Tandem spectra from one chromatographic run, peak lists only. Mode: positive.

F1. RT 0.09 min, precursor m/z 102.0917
# vs (70-100%)
60.0446; 102.0877
# m (10-30%)
60.0809
# w (0-10%)
58.0645; 74.0954

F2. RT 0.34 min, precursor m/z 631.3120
# vs (70-100%)
631.3104
# s (30-70%)
217.1062; 433.2044
# m (10-30%)
155.0695; 173.0805; 389.1795; 477.2305; 605.2786; 622.7967
# w (0-10%)
111.0436; 199.0948; 208.1028; 261.1307; 309.1332; 316.1508; 327.1444; 345.1539; 371.1676; 424.2016; 434.2067; 527.7535; 532.2474; 539.2615; 549.7676; 558.7721; 561.2527; 587.2613; 613.7939

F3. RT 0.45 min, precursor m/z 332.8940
# vs (70-100%)
136.9396; 234.9154
# w (0-10%)
176.8773; 232.8947

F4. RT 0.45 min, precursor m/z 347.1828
# vs (70-100%)
347.1788
# m (10-30%)
255.1206; 283.1105; 315.1300
# w (0-10%)
98.9833; 136.9599; 166.9522; 241.0925; 249.0276; 251.9987; 254.0936; 330.0180

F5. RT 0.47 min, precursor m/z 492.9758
# vs (70-100%)
492.9798
# m (10-30%)
171.0648; 173.0703; 381.0071
# w (0-10%)
112.8940; 172.9812; 173.0581; 176.8705; 269.0407; 379.0307; 383.0035

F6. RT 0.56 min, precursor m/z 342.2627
# vs (70-100%)
227.1968; 325.1946
# s (30-70%)
85.0287; 88.1144; 283.1928; 307.2669
# m (10-30%)
85.0382; 152.0647; 162.0008; 222.8094; 222.9179; 307.2051
# w (0-10%)
85.0422

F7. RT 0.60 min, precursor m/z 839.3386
# vs (70-100%)
453.1672
# m (10-30%)
425.1352; 463.3648; 464.3643; 839.3380

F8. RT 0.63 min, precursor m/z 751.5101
# vs (70-100%)
376.2577
# m (10-30%)
751.5167
# w (0-10%)
302.1822; 376.2994; 437.1729; 437.1913

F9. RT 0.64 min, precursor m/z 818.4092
# vs (70-100%)
415.2108
# s (30-70%)
432.2381
# m (10-30%)
387.1790; 818.4048
# w (0-10%)
105.0765; 119.0836; 135.0786; 281.1319; 369.1568; 404.2001; 404.2440; 801.3856

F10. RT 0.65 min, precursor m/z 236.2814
# vs (70-100%)
86.0981; 87.1011
# m (10-30%)
58.0684
# w (0-10%)
59.0714

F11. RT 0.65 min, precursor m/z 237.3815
# vs (70-100%)
86.0980; 87.1014
# m (10-30%)
88.1046
# w (0-10%)
58.0682; 59.0713

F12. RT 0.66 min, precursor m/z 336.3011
# vs (70-100%)
235.1810
# m (10-30%)
86.0980; 102.1291
# w (0-10%)
60.0836; 336.2998

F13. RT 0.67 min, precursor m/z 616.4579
# vs (70-100%)
616.4633
# m (10-30%)
382.2677; 599.4344
# w (0-10%)
57.0370; 59.0520; 115.0751; 117.0923; 175.1342; 233.1762; 251.1856; 291.2152; 349.2676; 382.2431; 382.2940; 407.3007; 614.4896

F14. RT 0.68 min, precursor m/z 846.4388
# vs (70-100%)
415.2129
# s (30-70%)
432.2372; 846.4362
# w (0-10%)
119.0853; 135.0831; 281.1418; 397.1916; 397.2300

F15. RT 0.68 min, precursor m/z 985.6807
# vs (70-100%)
235.1806; 610.4302
# s (30-70%)
985.6784
# w (0-10%)
425.1559; 925.9195; 925.9775

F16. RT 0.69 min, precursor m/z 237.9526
# vs (70-100%)
86.0975; 87.1010
# s (30-70%)
88.1037
# m (10-30%)
58.0712; 59.0700; 196.1251
# w (0-10%)
70.0685; 99.9971; 154.0955; 169.8929; 196.1392

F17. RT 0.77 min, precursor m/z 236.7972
# vs (70-100%)
86.0977; 87.1012
# m (10-30%)
88.1044
# w (0-10%)
58.0690; 59.0724; 98.9756

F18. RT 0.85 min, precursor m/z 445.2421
# vs (70-100%)
445.2382
# m (10-30%)
59.0641; 220.9763
# w (0-10%)
71.0918; 73.0509; 98.9779; 185.1156; 202.9607; 214.9901; 236.9472; 296.9884; 325.1790; 333.0999; 340.9602; 341.0019; 341.0149; 384.9539; 385.0634; 386.2400; 428.8874

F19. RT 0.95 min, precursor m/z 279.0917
# vs (70-100%)
98.9765
# s (30-70%)
149.0231; 158.9966; 159.0331; 201.0451
# m (10-30%)
219.0528; 219.0887
# w (0-10%)
54.9873; 71.9542; 77.0394; 99.0142; 121.0279; 157.0520; 158.0158; 171.0382; 173.0502; 177.0412; 183.0345; 205.0871; 218.9221; 219.0181; 219.1284

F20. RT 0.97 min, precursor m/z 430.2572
# vs (70-100%)
88.1128; 430.2585
# w (0-10%)
115.0732; 247.9256; 247.9367; 325.9594; 333.2983; 372.3085; 413.3307

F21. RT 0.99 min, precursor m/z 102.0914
# vs (70-100%)
60.0478; 102.0932
# w (0-10%)
58.0680; 60.0840

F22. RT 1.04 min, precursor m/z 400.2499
# vs (70-100%)
88.1131
# s (30-70%)
400.2464
# w (0-10%)
85.0314; 85.0422; 86.0349; 87.0334; 88.0741; 125.0933; 199.0828; 300.2088; 341.2619; 355.9647; 383.1637

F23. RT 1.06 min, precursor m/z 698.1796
# vs (70-100%)
638.1564
# s (30-70%)
698.1795
# m (10-30%)
521.1348; 594.1692
# w (0-10%)
498.1405; 550.1954; 656.1687

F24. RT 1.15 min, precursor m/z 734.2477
# vs (70-100%)
616.1776
# m (10-30%)
638.1609; 674.2305
# w (0-10%)
521.1244; 594.1663; 614.2249; 656.1227; 674.1751; 674.2762; 734.2552

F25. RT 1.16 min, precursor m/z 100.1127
# vs (70-100%)
55.0572; 83.0873; 100.1141
# w (0-10%)
53.0456; 54.9062; 58.0310; 58.0669; 58.0728

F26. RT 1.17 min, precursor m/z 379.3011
# vs (70-100%)
214.9545
# s (30-70%)
258.9712; 379.2968
# m (10-30%)
154.9340; 198.9512; 256.9569; 257.0033; 258.9424; 275.0087; 318.9984
# w (0-10%)
71.0829; 83.0879; 84.0791; 88.1136; 89.0641; 98.9843; 100.1186; 101.1122; 172.9672; 196.9381; 196.9524; 224.1747; 256.9792; 257.0199; 319.1781

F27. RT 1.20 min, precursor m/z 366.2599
# vs (70-100%)
88.1133
# s (30-70%)
366.2558
# m (10-30%)
279.0924
# w (0-10%)
89.0616; 101.0609; 149.0205; 201.0491; 262.0106; 279.1049; 282.1713; 282.1974; 303.2647; 324.1418; 331.2741; 348.2865; 349.0864; 349.2815

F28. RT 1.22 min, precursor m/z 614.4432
# vs (70-100%)
614.4434
# s (30-70%)
227.1980
# m (10-30%)
555.1702; 597.4208
# w (0-10%)
133.0912; 271.2239; 357.0784; 495.1468; 496.1345; 496.1609; 553.1604

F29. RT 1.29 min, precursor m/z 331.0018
# vs (70-100%)
98.9841
# s (30-70%)
176.9878; 255.0008; 314.1434
# m (10-30%)
149.0231; 149.0378; 150.0353
# w (0-10%)
80.9737; 91.0529; 206.0986; 252.9967

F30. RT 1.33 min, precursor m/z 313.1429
# vs (70-100%)
91.0554; 149.0231
# m (10-30%)
205.0853; 313.1438
# w (0-10%)
57.0701; 65.0406; 110.0667; 127.1039; 205.1037; 239.0761; 252.9555; 252.9836; 271.9305

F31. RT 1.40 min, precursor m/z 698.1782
# vs (70-100%)
638.1541
# s (30-70%)
698.1806
# m (10-30%)
521.1365; 594.1688
# w (0-10%)
498.1458; 656.1620

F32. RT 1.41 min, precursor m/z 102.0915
# vs (70-100%)
60.0476
# s (30-70%)
102.0929
# m (10-30%)
60.0845
# w (0-10%)
57.0728; 58.0662

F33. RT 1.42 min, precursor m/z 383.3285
# vs (70-100%)
383.3324
# m (10-30%)
282.1374
# w (0-10%)
59.0697; 107.0811; 130.9344; 131.0871; 136.0103; 174.9247; 190.9937; 280.1195; 281.2699; 284.2390; 321.1022; 323.1870; 323.2239; 324.2029

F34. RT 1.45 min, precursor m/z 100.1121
# vs (70-100%)
55.0565; 100.1142
# s (30-70%)
83.0874
# w (0-10%)
53.0439; 55.0841; 55.9898; 58.0680; 59.0525; 81.0727

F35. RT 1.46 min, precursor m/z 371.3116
# vs (70-100%)
251.1852
# s (30-70%)
111.0450; 129.0552; 311.2456; 371.3130
# m (10-30%)
293.2080
# w (0-10%)
59.0679

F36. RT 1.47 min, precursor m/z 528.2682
# vs (70-100%)
528.2662
# s (30-70%)
387.2864
# m (10-30%)
164.0069; 485.2244
# w (0-10%)
120.9638; 313.2833; 365.2721; 383.1463; 387.2520; 387.3229; 468.1122

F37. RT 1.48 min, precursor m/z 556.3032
# vs (70-100%)
415.2804
# s (30-70%)
556.2985
# w (0-10%)
105.0696; 119.0853; 129.0715; 159.1154; 177.1107; 267.1646; 268.1582; 371.2057; 371.2238; 415.3185; 539.4128; 554.5623

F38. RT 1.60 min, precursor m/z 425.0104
# vs (70-100%)
172.9775
# s (30-70%)
259.0145; 260.9190; 304.8869; 304.9749; 362.9196; 364.9334; 367.2847; 369.0600
# m (10-30%)
85.0280; 204.9363; 215.0191; 215.0287; 216.9664; 242.9931; 260.9382; 260.9644; 298.9874; 303.0026; 318.8807; 364.8606; 364.9644; 365.0002; 365.0284; 380.9321; 390.2637; 406.8571; 407.1328

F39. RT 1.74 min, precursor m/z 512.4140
# vs (70-100%)
512.4105
# s (30-70%)
184.0732; 495.3894
# m (10-30%)
185.0760; 186.0776; 327.2032
# w (0-10%)
86.0955; 89.0612; 104.1077; 125.0015; 133.0854; 133.1032; 177.1100; 257.2401; 257.2525; 301.2738; 329.2811; 494.3501; 510.7723

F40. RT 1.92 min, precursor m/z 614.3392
# vs (70-100%)
532.3348; 614.3348
# s (30-70%)
473.2649; 555.1674
# m (10-30%)
451.2176
# w (0-10%)
104.1071; 133.0876; 146.9807; 177.1114; 203.0058; 262.0864; 415.2514; 495.1621; 496.1391; 496.1566; 511.2400; 516.3745; 530.1758; 552.3177; 554.3212; 572.1401; 583.2474; 597.4607; 612.2358

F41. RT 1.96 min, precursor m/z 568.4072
# vs (70-100%)
510.3546
# m (10-30%)
184.0723; 568.4080
# w (0-10%)
104.1075; 492.3438

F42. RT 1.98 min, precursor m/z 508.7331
# vs (70-100%)
88.1111
# m (10-30%)
100.1114

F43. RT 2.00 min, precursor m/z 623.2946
# vs (70-100%)
623.3011
# m (10-30%)
507.2540; 563.2852
# w (0-10%)
86.0935; 104.1084; 195.9309; 297.0120; 404.1483; 430.1720; 448.1733; 448.1900; 473.2635; 492.3311; 492.3549; 504.2120; 533.3239; 563.0611; 593.2419; 593.2887

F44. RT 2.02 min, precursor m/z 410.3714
# vs (70-100%)
410.3674
# s (30-70%)
59.0635
# w (0-10%)
71.0885; 137.0601; 149.0211; 151.0208; 173.0993; 180.1093; 181.0909; 375.2540; 393.2657

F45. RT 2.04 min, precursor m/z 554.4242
# vs (70-100%)
255.2331; 554.4278
# s (30-70%)
537.3951
# m (10-30%)
451.2201
# w (0-10%)
223.0638; 366.3505; 371.1029; 457.1342; 537.3682; 537.4166; 545.8693

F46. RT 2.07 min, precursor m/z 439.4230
# vs (70-100%)
439.4229
# s (30-70%)
88.1132
# m (10-30%)
422.3524
# w (0-10%)
59.0708; 98.9806; 133.0866; 151.0980; 214.9525; 239.1508; 240.1541; 250.1817; 256.9601; 267.2849; 284.3034; 285.2945; 299.1912; 319.1925; 319.2157; 335.2849; 352.3185; 353.3187; 376.3105; 379.2210; 379.2433; 421.2882; 421.3835; 422.2415; 422.3163

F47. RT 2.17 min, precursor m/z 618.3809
# vs (70-100%)
618.3774
# s (30-70%)
559.1711
# m (10-30%)
88.1137
# w (0-10%)
499.1416; 558.1495; 558.1691; 558.4295

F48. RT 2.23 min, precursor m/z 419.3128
# vs (70-100%)
299.1953; 359.2058; 419.3105
# s (30-70%)
149.0213; 299.1792
# m (10-30%)
251.0723; 279.2265; 363.1886
# w (0-10%)
85.0994; 127.1412; 293.1663

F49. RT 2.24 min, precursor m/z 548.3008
# vs (70-100%)
531.2689
# s (30-70%)
119.0860
# m (10-30%)
133.0667; 313.2318
# w (0-10%)
201.1104; 263.1338; 273.1642; 307.1104; 397.2095; 397.2214; 401.2168; 411.1756; 513.3481; 548.2943

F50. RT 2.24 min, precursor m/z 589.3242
# vs (70-100%)
589.3240
# m (10-30%)
59.0611; 469.1556
# w (0-10%)
244.9907; 333.0187; 425.1967; 468.1534; 531.2628

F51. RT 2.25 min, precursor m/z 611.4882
# vs (70-100%)
295.1933; 551.4323
# w (0-10%)
281.1993; 297.2002; 313.2094; 333.2402; 355.2111; 431.1298; 512.3796; 551.1982

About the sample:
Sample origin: Homo sapiens
Sample: material: plasma
Study: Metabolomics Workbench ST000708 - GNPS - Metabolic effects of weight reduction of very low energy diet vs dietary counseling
